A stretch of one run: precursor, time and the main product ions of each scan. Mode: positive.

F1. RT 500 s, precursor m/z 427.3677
81.076  74; 97.106  61; 122.077  36; 135.121  48; 137.104  75; 149.100  120; 163.115  51; 165.096  999; 166.099  55; 175.116  40; 177.094  121; 188.123  34; 189.091  45; 191.109  98; 203.109  56; 205.126  113; 206.134  38; 217.128  40; 231.141  67; 261.191  44

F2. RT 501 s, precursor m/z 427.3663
107.090  49; 109.106  43; 137.101  59; 149.101  177; 163.116  61; 165.095  999; 166.098  120; 173.100  38; 175.117  39; 177.095  249; 187.117  45; 189.133  57; 191.112  72; 199.119  62; 201.135  39; 203.111  110; 204.113  39; 205.125  213; 217.125  40; 219.143  79; 231.144  46; 427.360  47

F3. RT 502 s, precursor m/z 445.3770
121.105  50; 123.121  55; 137.102  73; 149.100  164; 149.137  53; 163.115  68; 165.096  999; 166.098  133; 175.119  47; 177.096  102; 189.098  72; 189.130  51; 191.107  100; 203.109  109; 203.145  43; 205.124  158; 231.143  66; 427.359  202; 428.365  71; 443.348  47

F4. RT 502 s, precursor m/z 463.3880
149.101  111; 163.116  72; 165.096  999; 166.097  115; 175.118  32; 177.094  135; 187.117  38; 189.133  37; 191.112  134; 203.110  74; 205.125  176; 206.129  31; 217.125  37; 219.142  90; 231.140  68; 345.282  37; 427.360  200; 428.360  74

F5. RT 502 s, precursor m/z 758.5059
99.086  284; 115.080  200; 117.097  999; 133.092  251; 157.108  456; 157.128  177; 175.137  551; 186.128  265; 215.150  312; 233.178  224; 313.202  201; 331.212  221; 333.157  184; 389.255  328; 391.198  258; 447.291  208; 449.239  162; 505.333  203; 565.321  345; 623.364  316; 681.404  235; 739.448  303

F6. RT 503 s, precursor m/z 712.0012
87.052  208; 99.085  233; 103.045  231; 108.091  303; 115.080  170; 117.096  999; 147.071  262; 157.111  157; 157.126  161; 175.137  555; 233.178  439; 291.220  202; 389.253  233; 419.228  233; 447.295  202; 477.267  264; 505.336  226; 535.314  239; 593.348  226; 651.396  163; 708.480  176; 709.441  370

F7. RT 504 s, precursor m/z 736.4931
99.085  384; 103.043  354; 108.091  271; 115.080  302; 117.096  999; 157.107  324; 157.128  543; 175.137  760; 186.129  463; 233.178  592; 313.200  346; 389.253  629; 405.212  480; 447.292  658; 463.256  373; 505.336  413; 521.293  315; 563.383  261; 579.340  327; 637.377  377; 679.456  242; 695.415  436

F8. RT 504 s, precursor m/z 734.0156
87.049  299; 99.086  429; 103.045  400; 115.081  299; 117.096  999; 157.108  303; 157.126  475; 175.137  841; 176.137  202; 186.128  353; 233.180  509; 313.201  285; 389.249  480; 405.209  245; 447.294  510; 463.250  202; 505.335  333; 579.336  253; 695.417  349; 729.988  226; 730.486  337; 730.994  197

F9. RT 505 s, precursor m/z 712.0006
81.038  220; 99.087  292; 103.044  344; 117.096  999; 157.108  354; 157.126  285; 175.138  577; 186.129  226; 205.111  225; 233.179  333; 313.200  264; 331.215  194; 361.185  305; 389.251  324; 419.228  316; 447.294  215; 477.265  291; 535.310  208; 593.356  301; 594.360  151; 651.395  260; 709.434  446

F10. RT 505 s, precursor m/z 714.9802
103.043  252; 115.081  225; 117.096  999; 131.075  197; 157.109  316; 175.137  553; 186.129  246; 233.178  356; 255.158  212; 313.201  361; 361.188  335; 389.254  483; 419.227  405; 447.295  399; 448.296  168; 477.267  349; 505.341  300; 535.307  476; 593.357  287; 651.397  359; 652.399  191; 709.433  370

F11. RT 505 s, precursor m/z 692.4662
99.085  493; 103.045  378; 115.080  236; 117.096  999; 157.108  568; 157.128  444; 175.137  986; 186.127  467; 233.179  832; 313.200  304; 331.213  276; 371.247  258; 375.204  436; 389.255  528; 433.241  789; 447.295  462; 491.285  451; 505.337  277; 549.332  478; 607.369  595; 663.448  371; 665.412  538

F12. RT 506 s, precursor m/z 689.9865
99.084  297; 103.045  547; 108.091  420; 115.080  248; 117.096  999; 133.090  245; 157.107  370; 157.128  289; 161.087  312; 175.138  990; 186.129  226; 219.125  236; 233.179  659; 255.156  237; 375.200  292; 389.254  460; 433.244  394; 447.298  350; 491.279  417; 549.330  404; 607.364  387; 665.405  566

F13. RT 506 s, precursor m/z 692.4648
87.050  206; 103.045  280; 115.080  259; 117.096  999; 118.100  192; 157.107  351; 157.128  294; 175.138  643; 186.129  337; 233.180  462; 313.202  236; 331.212  203; 371.246  204; 375.200  358; 389.252  454; 433.243  345; 447.293  436; 491.284  380; 549.326  398; 607.364  362; 663.956  249; 665.412  412

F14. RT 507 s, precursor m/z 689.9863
87.048  205; 103.044  259; 117.096  999; 157.111  349; 157.125  383; 161.088  200; 175.137  722; 186.128  332; 233.179  357; 313.205  196; 331.211  180; 375.202  364; 389.253  463; 433.245  334; 447.295  236; 491.281  308; 549.335  360; 607.367  420; 663.445  201; 663.949  230; 665.404  313; 686.464  183

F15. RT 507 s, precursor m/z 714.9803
87.050  298; 89.064  222; 99.085  364; 115.079  288; 117.096  999; 157.127  222; 175.138  965; 186.129  209; 233.180  513; 313.197  301; 361.190  361; 389.251  550; 419.225  613; 447.300  381; 505.330  251; 535.308  233; 563.383  305; 593.356  408; 594.360  230; 651.390  388; 709.438  326; 713.450  443

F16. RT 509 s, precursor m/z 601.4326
87.049  336; 89.066  293; 108.092  430; 115.080  446; 117.097  988; 133.091  387; 144.081  401; 157.114  325; 175.136  894; 177.117  365; 233.179  515; 313.204  419; 331.208  390; 371.249  338; 389.253  871; 390.253  367; 447.295  871; 481.264  437; 505.340  999; 539.314  513; 563.375  365; 597.346  354

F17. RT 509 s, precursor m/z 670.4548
99.087  282; 108.089  358; 117.061  213; 117.095  788; 157.109  469; 157.126  677; 175.139  999; 186.127  253; 233.177  457; 313.203  398; 331.215  433; 371.242  234; 389.218  639; 429.283  241; 447.282  528; 505.306  563; 563.344  362; 564.343  268; 621.386  592; 622.385  263; 641.441  490; 641.929  237

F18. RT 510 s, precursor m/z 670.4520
87.051  256; 99.087  202; 115.080  230; 117.059  441; 117.096  981; 133.091  206; 157.109  285; 157.126  376; 175.138  999; 186.129  323; 233.177  446; 331.212  229; 389.217  394; 389.252  342; 447.259  502; 447.296  467; 505.307  394; 563.340  482; 621.391  396; 622.388  202; 641.437  592; 641.940  277

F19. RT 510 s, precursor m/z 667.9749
108.091  280; 115.081  244; 117.060  345; 117.096  999; 157.126  514; 175.101  220; 175.136  603; 186.127  213; 233.177  346; 313.201  237; 331.214  297; 389.247  263; 447.262  441; 505.317  251; 563.338  394; 621.385  295; 641.441  411; 641.942  254; 664.769  819; 665.097  780; 665.436  725; 665.758  353

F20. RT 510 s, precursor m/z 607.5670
95.092  107; 115.080  122; 117.095  234; 121.106  111; 135.121  149; 137.136  114; 149.136  83; 157.126  86; 175.137  213; 189.168  204; 191.183  94; 203.182  169; 205.196  124; 257.231  217; 285.257  152; 313.201  96; 331.210  114; 369.355  999; 370.357  248; 389.255  164; 447.296  107; 606.059  94

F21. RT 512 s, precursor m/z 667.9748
99.087  157; 117.060  185; 117.095  555; 157.109  155; 175.136  417; 186.129  177; 233.177  332; 313.200  155; 389.221  224; 389.249  267; 447.259  281; 505.299  150; 505.329  190; 563.347  199; 621.380  266; 641.427  186; 641.939  169; 664.451  255; 664.765  811; 665.101  999; 665.431  460; 665.763  237

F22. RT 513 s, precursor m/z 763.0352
87.050  293; 99.085  411; 103.044  300; 108.091  229; 115.081  310; 117.096  999; 157.105  293; 157.125  342; 175.137  821; 186.127  279; 233.179  529; 389.252  281; 405.211  216; 447.291  185; 463.256  198; 579.334  251; 637.380  296; 695.418  359; 753.470  403; 759.518  493; 759.852  374; 760.190  358

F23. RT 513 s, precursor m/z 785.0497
87.050  203; 99.086  285; 115.081  349; 117.095  999; 157.110  203; 157.126  462; 175.138  910; 186.127  251; 233.178  371; 291.219  203; 333.156  203; 389.252  205; 391.196  194; 447.296  293; 449.237  208; 505.331  221; 563.378  264; 681.404  278; 739.443  236; 781.030  258; 781.528  667; 782.030  308

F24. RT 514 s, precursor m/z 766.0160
99.086  410; 103.044  340; 117.096  999; 157.108  562; 157.128  458; 175.137  854; 186.128  714; 215.150  291; 233.178  703; 313.202  286; 331.209  378; 371.243  252; 389.255  637; 405.210  263; 447.293  597; 463.251  436; 505.337  389; 521.293  268; 579.334  504; 637.374  419; 695.416  588; 753.460  790

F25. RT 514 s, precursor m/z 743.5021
99.086  428; 103.044  356; 115.081  256; 117.096  999; 157.127  482; 175.137  708; 186.129  369; 215.148  260; 233.179  473; 313.203  269; 331.212  279; 361.186  238; 389.255  535; 419.229  280; 447.295  552; 477.270  347; 505.336  420; 535.308  293; 563.380  259; 593.353  362; 651.394  303; 709.432  364

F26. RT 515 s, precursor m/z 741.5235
99.086  310; 103.045  328; 108.091  204; 115.080  316; 117.096  999; 157.127  429; 175.137  780; 186.128  337; 205.110  200; 233.178  460; 313.202  225; 371.244  231; 389.253  412; 409.270  228; 419.227  236; 447.293  472; 477.268  236; 505.338  298; 563.378  247; 593.353  271; 651.393  266; 709.436  290

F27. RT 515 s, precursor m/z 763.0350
99.086  233; 103.044  196; 115.081  275; 117.096  999; 157.110  221; 157.125  335; 175.138  788; 186.129  475; 215.147  156; 233.180  406; 255.161  183; 291.220  190; 447.293  195; 463.254  249; 521.288  156; 579.337  167; 637.379  331; 695.419  352; 753.460  286; 759.515  329; 759.854  343; 760.194  166

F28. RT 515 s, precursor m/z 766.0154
81.037  282; 99.086  385; 103.043  458; 117.096  999; 133.092  281; 157.107  430; 157.126  351; 175.138  651; 186.130  708; 215.150  387; 233.179  507; 313.199  344; 389.255  465; 405.214  380; 447.292  436; 463.254  328; 505.334  421; 579.331  344; 637.380  518; 695.417  489; 753.461  569; 754.462  362

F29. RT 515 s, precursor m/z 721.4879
87.051  289; 99.085  446; 103.044  251; 115.079  214; 117.096  983; 157.107  233; 157.128  313; 175.138  999; 186.128  296; 233.178  333; 255.158  217; 313.200  214; 331.215  218; 389.253  434; 433.244  390; 447.294  429; 491.283  277; 505.336  292; 549.331  411; 607.377  260; 665.409  273; 718.468  208

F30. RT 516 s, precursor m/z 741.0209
87.050  330; 99.086  303; 103.044  211; 115.081  299; 117.096  939; 157.109  231; 157.127  330; 175.137  999; 186.129  353; 233.178  500; 389.254  403; 438.292  211; 447.295  453; 467.311  220; 496.335  204; 505.334  281; 535.310  198; 563.376  216; 621.416  204; 651.391  235; 709.438  231; 737.502  254

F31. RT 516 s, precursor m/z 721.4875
87.050  339; 99.086  335; 103.044  357; 115.080  255; 117.096  999; 157.111  308; 157.125  368; 161.085  216; 175.136  597; 186.128  324; 233.180  335; 313.200  453; 375.201  238; 389.254  499; 433.244  405; 447.296  404; 491.285  449; 505.335  274; 549.323  407; 563.378  251; 607.373  317; 665.413  280

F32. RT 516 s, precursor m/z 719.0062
87.050  221; 99.086  386; 103.045  408; 108.091  337; 115.079  297; 117.096  978; 157.107  218; 157.126  303; 161.087  238; 175.139  999; 186.127  340; 233.179  525; 313.201  202; 375.201  389; 389.253  419; 433.240  350; 447.295  356; 491.284  421; 505.334  290; 549.327  353; 607.369  386; 665.411  293

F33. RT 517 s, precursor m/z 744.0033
99.086  237; 103.044  274; 115.081  243; 117.097  999; 157.109  285; 157.126  368; 175.137  740; 186.128  417; 233.178  344; 389.254  491; 409.273  230; 438.293  283; 447.293  540; 467.315  239; 505.335  440; 535.318  213; 563.380  403; 593.357  273; 621.417  312; 651.398  262; 709.440  306; 737.499  308

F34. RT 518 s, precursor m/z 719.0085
87.050  203; 103.044  542; 108.091  221; 115.081  362; 117.096  999; 133.092  191; 157.106  249; 157.129  368; 161.084  195; 175.137  805; 186.129  315; 215.149  197; 233.180  303; 313.199  200; 375.198  335; 389.253  521; 433.242  339; 447.291  293; 491.283  255; 549.327  226; 607.367  398; 665.406  283

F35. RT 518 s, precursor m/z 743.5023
99.085  313; 115.079  261; 117.095  850; 157.108  291; 157.128  481; 175.137  999; 177.123  289; 186.128  423; 233.180  356; 331.214  301; 371.241  250; 389.256  491; 409.273  277; 419.229  264; 438.790  251; 447.296  788; 505.333  578; 563.377  336; 621.417  410; 679.462  250; 709.436  403; 737.501  427

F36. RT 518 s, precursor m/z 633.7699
87.050  221; 99.087  185; 108.091  250; 115.080  237; 117.096  999; 133.091  192; 157.127  279; 175.137  708; 233.177  528; 255.159  162; 313.202  392; 331.212  459; 371.241  251; 389.253  882; 447.293  995; 448.301  361; 505.337  622; 506.340  245; 563.376  718; 564.371  211; 621.421  362; 622.426  212

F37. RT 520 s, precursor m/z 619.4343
87.050  338; 99.085  296; 108.089  212; 115.079  203; 117.095  999; 133.090  298; 137.113  246; 157.128  409; 175.138  800; 177.117  363; 233.178  300; 313.202  224; 331.214  300; 389.254  494; 447.295  459; 481.264  295; 484.298  305; 505.335  435; 513.320  203; 539.310  320; 540.012  336; 597.350  348

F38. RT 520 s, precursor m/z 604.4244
87.050  377; 89.064  317; 99.086  302; 117.096  781; 133.090  437; 175.137  680; 177.116  425; 233.177  260; 313.200  244; 367.337  318; 369.351  999; 370.354  340; 385.350  684; 386.349  233; 389.254  457; 403.358  388; 433.262  285; 447.300  528; 505.339  328; 553.319  280; 563.377  280; 601.386  241

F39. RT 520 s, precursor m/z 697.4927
89.064  170; 99.086  183; 108.090  169; 115.081  277; 117.096  999; 133.089  356; 157.110  226; 157.126  285; 175.136  791; 186.127  292; 233.177  433; 331.212  170; 371.244  207; 389.218  318; 389.249  218; 447.256  309; 447.291  465; 505.309  306; 563.347  176; 639.424  195; 670.457  285; 671.470  168

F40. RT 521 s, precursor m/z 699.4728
81.037  227; 99.085  393; 115.081  219; 117.060  363; 117.096  999; 157.108  293; 157.127  305; 175.137  758; 186.129  395; 233.179  320; 331.175  197; 371.241  199; 389.217  498; 389.254  546; 447.290  518; 505.304  613; 563.337  358; 621.391  453; 622.388  229; 670.458  414; 679.430  387; 697.434  236

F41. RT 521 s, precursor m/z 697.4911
87.049  212; 99.086  376; 108.092  255; 115.080  232; 117.060  262; 117.096  999; 133.089  317; 157.106  255; 157.128  405; 175.137  995; 186.128  235; 233.178  413; 255.158  184; 291.222  188; 389.220  300; 389.256  370; 447.263  399; 505.300  432; 563.346  258; 621.382  274; 670.455  421; 679.428  385

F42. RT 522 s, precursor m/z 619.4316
99.086  411; 108.093  304; 115.079  391; 117.097  844; 133.090  560; 157.109  314; 157.125  299; 175.137  859; 233.180  321; 319.229  441; 371.243  311; 389.254  999; 447.294  733; 455.283  321; 481.268  436; 484.289  374; 505.332  568; 539.306  538; 540.011  588; 542.330  291; 563.380  324; 597.352  516

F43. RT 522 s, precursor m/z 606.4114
115.082  281; 117.096  999; 133.093  308; 175.136  556; 177.118  308; 313.205  326; 371.241  274; 389.252  834; 433.265  399; 437.233  336; 447.291  848; 487.327  298; 491.305  352; 495.274  326; 505.338  709; 506.338  293; 549.343  255; 553.326  416; 563.377  418; 578.371  257; 603.408  467; 604.413  256

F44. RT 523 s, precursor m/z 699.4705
99.086  19; 115.080  25; 117.061  26; 117.096  83; 157.109  27; 175.137  56; 186.128  40; 233.180  31; 313.198  17; 331.211  19; 389.219  38; 389.253  39; 447.258  38; 447.289  34; 505.324  29; 563.342  23; 563.374  25; 621.387  33; 670.453  23; 679.426  29; 680.431  18; 699.461  999

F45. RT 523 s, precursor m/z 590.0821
99.086  375; 117.096  999; 133.089  467; 157.128  258; 175.139  547; 177.115  351; 233.178  225; 313.206  342; 331.213  509; 371.240  285; 389.253  880; 393.211  788; 411.251  243; 447.292  866; 451.254  315; 469.295  273; 505.334  678; 509.295  210; 545.371  224; 556.353  348; 563.375  549; 567.340  671

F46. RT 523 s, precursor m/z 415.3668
151.080  999; 152.083  183; 177.095  77; 191.110  182; 192.116  42; 205.126  57

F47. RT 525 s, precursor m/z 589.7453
87.048  360; 115.081  336; 117.096  957; 144.081  336; 175.136  999; 221.135  263; 233.177  487; 313.202  480; 331.211  539; 371.239  745; 389.253  783; 393.208  637; 411.251  275; 440.268  294; 447.291  818; 451.251  275; 469.294  524; 505.337  966; 563.373  463; 567.335  390; 586.362  440; 586.718  334

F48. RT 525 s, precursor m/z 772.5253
99.085  418; 103.044  496; 115.080  307; 117.096  999; 157.109  275; 157.127  244; 172.095  235; 175.138  667; 186.128  499; 233.179  409; 331.212  332; 371.245  297; 389.256  424; 419.229  291; 447.292  568; 477.269  390; 505.336  357; 535.309  402; 593.351  448; 651.390  530; 709.436  574; 767.484  516

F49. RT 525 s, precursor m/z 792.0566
87.050  330; 99.086  353; 103.044  273; 108.091  219; 115.080  280; 117.096  999; 157.125  440; 175.137  901; 186.128  433; 215.150  268; 233.180  454; 313.200  195; 331.215  206; 347.169  206; 389.256  483; 447.297  296; 579.339  220; 637.382  267; 695.428  404; 753.466  290; 788.533  224; 789.035  229

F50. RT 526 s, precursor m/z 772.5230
87.050  289; 99.086  449; 103.044  282; 117.096  999; 157.109  497; 157.127  380; 175.137  704; 186.128  371; 233.178  414; 313.202  222; 331.214  265; 361.187  225; 389.254  492; 447.295  423; 477.270  366; 505.338  320; 535.306  284; 563.375  225; 593.352  257; 651.396  495; 709.437  331; 767.474  400

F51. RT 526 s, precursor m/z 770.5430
87.049  227; 99.086  292; 103.045  237; 117.097  999; 147.070  201; 157.109  210; 157.126  293; 175.137  827; 186.129  248; 205.111  212; 233.178  414; 313.203  235; 389.254  388; 419.226  218; 447.297  327; 477.271  229; 505.338  305; 535.311  326; 593.355  232; 651.400  347; 709.437  285; 767.480  351

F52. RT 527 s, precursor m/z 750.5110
103.044  304; 115.080  242; 117.096  724; 157.110  307; 157.125  307; 175.138  777; 186.129  419; 233.179  321; 375.201  332; 389.253  472; 433.244  319; 447.295  513; 491.284  248; 505.338  370; 549.326  335; 607.369  417; 665.406  301; 723.453  389; 747.490  999; 747.825  920; 748.152  613; 748.487  545

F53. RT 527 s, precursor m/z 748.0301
99.085  111; 103.045  135; 115.080  124; 117.096  377; 157.108  125; 157.127  164; 175.137  332; 186.126  109; 233.179  152; 389.252  155; 433.240  95; 447.294  107; 491.284  109; 549.326  90; 607.369  89; 665.415  134; 723.453  156; 744.848  784; 745.183  999; 745.517  647; 745.851  323; 746.193  144

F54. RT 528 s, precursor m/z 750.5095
117.095  752; 157.109  256; 157.126  326; 175.137  774; 186.129  247; 215.148  212; 233.178  390; 375.204  212; 389.256  338; 433.244  348; 447.295  537; 491.287  274; 505.339  303; 549.328  277; 563.382  266; 607.373  346; 665.408  260; 723.456  252; 747.489  791; 747.822  999; 748.157  661; 748.492  229

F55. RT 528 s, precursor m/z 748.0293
99.086  145; 103.045  110; 115.082  130; 117.096  322; 157.107  85; 157.126  92; 175.138  277; 186.128  118; 233.178  140; 389.252  121; 447.295  151; 491.287  89; 505.336  109; 549.326  102; 607.367  106; 665.407  136; 723.450  108; 744.849  686; 745.185  999; 745.516  597; 745.854  303; 746.185  151

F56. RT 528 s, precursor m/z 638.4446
87.050  348; 89.065  322; 99.086  221; 115.081  641; 117.096  999; 133.090  508; 144.081  308; 157.127  477; 175.137  757; 177.117  379; 197.120  258; 233.177  291; 313.201  348; 361.221  241; 371.241  222; 389.252  659; 433.272  248; 447.291  465; 491.307  218; 505.340  441; 563.380  318; 635.415  255

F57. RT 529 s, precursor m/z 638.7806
89.065  444; 99.086  507; 115.081  340; 117.096  999; 133.091  604; 157.127  281; 175.138  637; 177.115  481; 233.179  424; 313.200  416; 389.250  780; 447.292  661; 455.276  333; 481.265  352; 484.298  264; 487.333  251; 505.334  679; 539.310  251; 563.375  340; 597.348  519; 600.381  272; 621.422  397

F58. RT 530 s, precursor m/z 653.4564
87.050  290; 89.064  314; 99.084  313; 115.082  233; 117.096  999; 133.091  317; 144.082  215; 157.126  214; 175.139  445; 177.117  321; 233.179  224; 331.210  265; 389.252  410; 447.295  509; 505.336  414; 535.332  235; 563.376  383; 564.351  250; 583.337  339; 593.381  210; 621.422  322; 641.375  385

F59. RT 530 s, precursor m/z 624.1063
87.050  75; 99.085  53; 117.096  186; 133.091  123; 157.126  58; 175.136  123; 177.117  68; 233.177  61; 313.202  47; 331.214  91; 371.245  55; 389.253  99; 447.294  99; 491.309  78; 505.336  72; 506.338  55; 540.006  84; 553.319  58; 563.381  44; 611.359  56; 621.429  106; 622.029  999

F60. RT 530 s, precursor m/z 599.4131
87.053  180; 89.065  175; 103.043  137; 115.080  143; 117.095  319; 133.092  170; 175.138  227; 233.181  192; 313.201  175; 363.163  167; 389.252  461; 447.299  254; 454.269  183; 483.289  201; 505.333  238; 537.294  161; 563.380  258; 595.333  189; 596.060  769; 596.391  999; 596.728  339; 597.062  310

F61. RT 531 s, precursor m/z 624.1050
89.066  74; 99.086  111; 115.081  88; 117.096  259; 133.091  173; 144.082  121; 157.128  83; 175.138  168; 177.116  99; 233.178  126; 331.214  82; 389.254  251; 433.271  78; 437.244  98; 447.294  211; 495.278  115; 505.335  178; 540.008  110; 563.375  120; 611.362  139; 621.413  116; 622.029  999

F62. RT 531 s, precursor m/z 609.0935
89.066  410; 99.085  258; 103.044  208; 115.080  363; 117.094  999; 133.091  348; 157.127  254; 175.100  213; 175.137  575; 177.116  382; 313.201  227; 371.248  221; 389.253  490; 407.188  190; 429.281  339; 447.294  394; 477.303  197; 479.281  228; 505.331  376; 563.380  259; 606.061  210; 606.392  195

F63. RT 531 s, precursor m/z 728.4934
99.086  325; 108.090  252; 115.079  325; 117.060  260; 117.096  999; 133.091  204; 157.109  316; 157.126  446; 175.137  821; 186.129  299; 233.178  499; 313.201  263; 331.213  182; 389.218  210; 389.253  451; 447.293  412; 505.331  370; 563.366  252; 621.379  264; 621.420  231; 679.421  283; 699.983  182

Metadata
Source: Mus musculus
Instrument: impact
This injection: infection phase: post; method: LC-MS C18 positive ESI, maXis Impact; health: healthy; latitude and longitude as deposited: 32.84 N, 117.26 W; time: day 64 post-infection; treatment: uninfected control; material: feces; extract: 50% methanol
MassIVE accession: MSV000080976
